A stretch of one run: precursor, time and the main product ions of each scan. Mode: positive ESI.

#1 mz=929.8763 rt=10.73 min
strong (>30%): 602.5217 605.5485 606.5514 627.5328 628.5366 629.5459 630.5522 912.8070
medium (5-30%): 289.2524 339.2887 578.5163 579.5319 580.5349 601.5174 603.5324 604.5354 608.5666 631.5621 632.5672 655.5677 656.5670 894.8011

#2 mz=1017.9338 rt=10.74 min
strong (>30%): 369.3518 933.7869 1017.9374
medium (5-30%): 883.7802 933.8215 959.8057
weak (<5%): 135.1140 161.1303 163.1483 175.1513 233.2224 243.2096 257.2186 355.3412 647.5631 649.5934 672.6131 677.5408 737.7072 933.8538 935.8334 1000.8821

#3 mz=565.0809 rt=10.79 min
strong (>30%): 371.0543
medium (5-30%): 195.0355 329.0062
weak (<5%): 116.9674 252.9627 268.9478 294.9984 310.9919 353.0406 353.0574

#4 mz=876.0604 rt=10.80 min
strong (>30%): 575.5070 576.5075 577.5143 578.5231 601.5187 602.5220
medium (5-30%): 551.5028 579.5378 603.5375 604.5288 857.7087 858.7614
weak (<5%): 95.0876 239.2405 247.2363 313.2727 577.7740 579.2839 604.5505 604.5707 857.6718 873.0354

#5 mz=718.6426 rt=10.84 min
strong (>30%): 369.3538 718.6437
medium (5-30%): 161.1293 184.0744 397.3827 700.5644
weak (<5%): 95.0909 147.1191 175.1482 287.2694 369.3824

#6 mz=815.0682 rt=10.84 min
strong (>30%): 427.0119 603.0295 621.0409 797.0616
medium (5-30%): 184.0750 324.9124 340.9068 621.0648 797.1019 815.0739
weak (<5%): 250.9963 369.3445 442.3727 603.0622 621.0790

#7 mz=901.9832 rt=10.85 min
strong (>30%): 579.5344
medium (5-30%): 253.2536 577.7228 601.5161 602.5224 603.5302 604.5394 884.7782
weak (<5%): 327.2933 580.2535 580.3641 580.4065 580.5544 581.1000 581.2700 581.6072 581.9538 593.5602 628.5372 841.7284 866.7636 866.8337

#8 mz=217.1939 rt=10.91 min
strong (>30%): 161.1364 217.1956
medium (5-30%): 55.0568 81.0706 95.0891 107.0887 109.1050 121.0993 135.1161 158.0173
weak (<5%): 98.9754

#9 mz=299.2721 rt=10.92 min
strong (>30%): 217.0197 239.0020 299.2760
medium (5-30%): 107.0895 123.1159 130.9406 149.1331 159.1198 186.9988 187.1502 203.1762 243.0623
weak (<5%): 95.0878 173.1342

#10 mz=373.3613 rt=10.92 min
strong (>30%): 95.0843 136.1189 148.1241 150.1231 162.1355 163.1350
medium (5-30%): 73.0484

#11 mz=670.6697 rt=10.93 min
strong (>30%): 369.3521 370.3558 371.3587
weak (<5%): 121.1016 135.1166 136.1235 147.1157 148.1213 149.1349 161.1344 162.1369 189.1655 203.1756 216.1857 217.1908 230.1947 243.2085 244.2139 257.2250 274.2639 275.2662 300.2805

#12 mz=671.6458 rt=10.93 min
strong (>30%): 369.3538 370.3539 371.3577 372.3633
medium (5-30%): 148.1213 303.2319 370.3779 630.5912
weak (<5%): 95.0843 135.1172 147.1129 149.1215 161.1353 191.1700 208.2123 244.2139 261.2501 274.2628 303.2471 369.1892 371.3199 372.3882

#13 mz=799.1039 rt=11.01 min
strong (>30%): 217.0178 411.0470 605.0735
medium (5-30%): 587.0522 799.1041
weak (<5%): 393.0324 781.0875

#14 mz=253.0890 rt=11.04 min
strong (>30%): 59.0643 116.9684 195.0357
medium (5-30%): 134.9788 253.0905
weak (<5%): 88.9386 92.9349 114.9534 152.9883 193.0002

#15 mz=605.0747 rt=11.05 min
strong (>30%): 217.0169 411.0451
medium (5-30%): 605.0746
weak (<5%): 587.0723

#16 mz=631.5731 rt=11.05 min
strong (>30%): 631.5692
weak (<5%): 95.0854 123.1168

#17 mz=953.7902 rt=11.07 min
strong (>30%): 953.7845
medium (5-30%): 758.5496 759.5684 846.5601
weak (<5%): 603.5258 622.2881 865.6607 888.6021 888.6315 893.6257 893.6573 906.6287

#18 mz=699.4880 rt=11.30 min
strong (>30%): 601.5150 699.4918
medium (5-30%): 579.5312
weak (<5%): 120.9658 601.5617 639.1613

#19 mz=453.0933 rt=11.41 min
strong (>30%): 259.0651
medium (5-30%): 217.0179 453.0925
weak (<5%): 258.2510

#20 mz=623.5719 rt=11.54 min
strong (>30%): 623.5748
medium (5-30%): 367.3370 473.4358
weak (<5%): 111.1122 145.0999 189.1693 195.0393 201.1664 203.1804 215.1805 243.2240 257.2249 285.2570 459.4169 545.2797

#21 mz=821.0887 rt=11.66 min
strong (>30%): 238.9989 393.0358 433.0272 609.0458 626.9958 627.0515 803.0700
medium (5-30%): 217.0176 450.9789 540.8878 821.0820
weak (<5%): 348.8733 353.0422 523.4705 547.4798 549.4901 584.9468 743.6224

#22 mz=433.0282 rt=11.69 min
strong (>30%): 239.0000
medium (5-30%): 217.0186 433.0301
weak (<5%): 195.0360 238.0859 239.0857

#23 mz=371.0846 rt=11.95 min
strong (>30%): 116.9685 195.0354 329.0063
medium (5-30%): 184.8551 268.9500 310.9962 353.0439
weak (<5%): 114.9530 118.9833 134.9786 152.9883 159.0146 161.0304 192.8970 237.0834 252.9548 266.9992 286.9615 293.0025 295.0009 355.0685

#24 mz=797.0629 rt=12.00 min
strong (>30%): 603.0293 797.0591
medium (5-30%): 427.0128
weak (<5%): 217.0187 324.9071 340.9018 409.0287 411.0472 500.9252 516.9218 518.9373 523.4691 551.5042 560.9822

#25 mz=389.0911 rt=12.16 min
strong (>30%): 116.9686 195.0362
medium (5-30%): 371.0543
weak (<5%): 134.9787 152.9889 329.0074

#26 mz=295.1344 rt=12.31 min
strong (>30%): 116.9685 195.0356 237.0828
medium (5-30%): 134.9783
weak (<5%): 59.0633 114.9524 152.9903 295.1346

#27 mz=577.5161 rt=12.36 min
strong (>30%): 577.5168
medium (5-30%): 517.2570
weak (<5%): 195.0365 239.2395 383.1717

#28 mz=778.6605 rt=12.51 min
strong (>30%): 473.3277 743.6214 778.6570
medium (5-30%): 221.0479 461.2948 725.6101 761.6328
weak (<5%): 193.0164 209.0116 237.0427 489.3242 491.3369 701.5669 713.5720 719.4578 731.5843 760.6478

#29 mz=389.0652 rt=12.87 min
strong (>30%): 116.9686 195.0362
medium (5-30%): 134.9784 371.0548 389.0647
weak (<5%): 152.9891 329.0081

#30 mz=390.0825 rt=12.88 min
strong (>30%): 116.9681 195.0354 196.0390 372.0576
medium (5-30%): 117.9715 134.9785
weak (<5%): 114.9525 135.9811 152.9888 153.9915 329.0066 330.0095

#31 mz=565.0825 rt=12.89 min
strong (>30%): 371.0538
medium (5-30%): 195.0358 310.9963 329.0066 565.0807
weak (<5%): 116.9678 268.9490 295.0025 353.0431 369.8895

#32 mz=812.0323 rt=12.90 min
strong (>30%): 618.0053
medium (5-30%): 441.9878 812.0314
weak (<5%): 195.0336 339.8796 353.0428 355.8788 515.9030 531.8934 533.9076 575.9578 618.1827

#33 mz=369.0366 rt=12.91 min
strong (>30%): 195.0341 369.0381
medium (5-30%): 116.9672 132.9680 156.9987 193.0210 206.8806 326.9913
weak (<5%): 114.9560 128.9523 182.8440 196.0415 308.9824

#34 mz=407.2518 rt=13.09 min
strong (>30%): 116.9679 155.0123 195.0362 407.2509
medium (5-30%): 213.1271 213.1442 324.1772 346.8665 363.0558 363.2144
weak (<5%): 84.0847 95.0891 193.0186 264.1343 282.1363 284.9582

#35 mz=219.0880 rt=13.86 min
strong (>30%): 98.9764 159.0332
medium (5-30%): 54.9915 99.9803 158.9961 201.0441 203.1499
weak (<5%): 116.9862 159.0083

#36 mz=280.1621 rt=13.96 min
strong (>30%): 149.0232 150.0267 202.0500 238.1557 280.1657
medium (5-30%): 84.0825 98.9772 99.9785 129.0684 137.0338 154.0628 154.0808 158.9961 159.0332 159.9995 196.1054 201.0449 206.0907 238.1901 252.1732
weak (<5%): 98.9894 127.0846

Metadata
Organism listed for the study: Homo sapiens/Rattus norvegicus
Run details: method: QTOF positive mode
Title: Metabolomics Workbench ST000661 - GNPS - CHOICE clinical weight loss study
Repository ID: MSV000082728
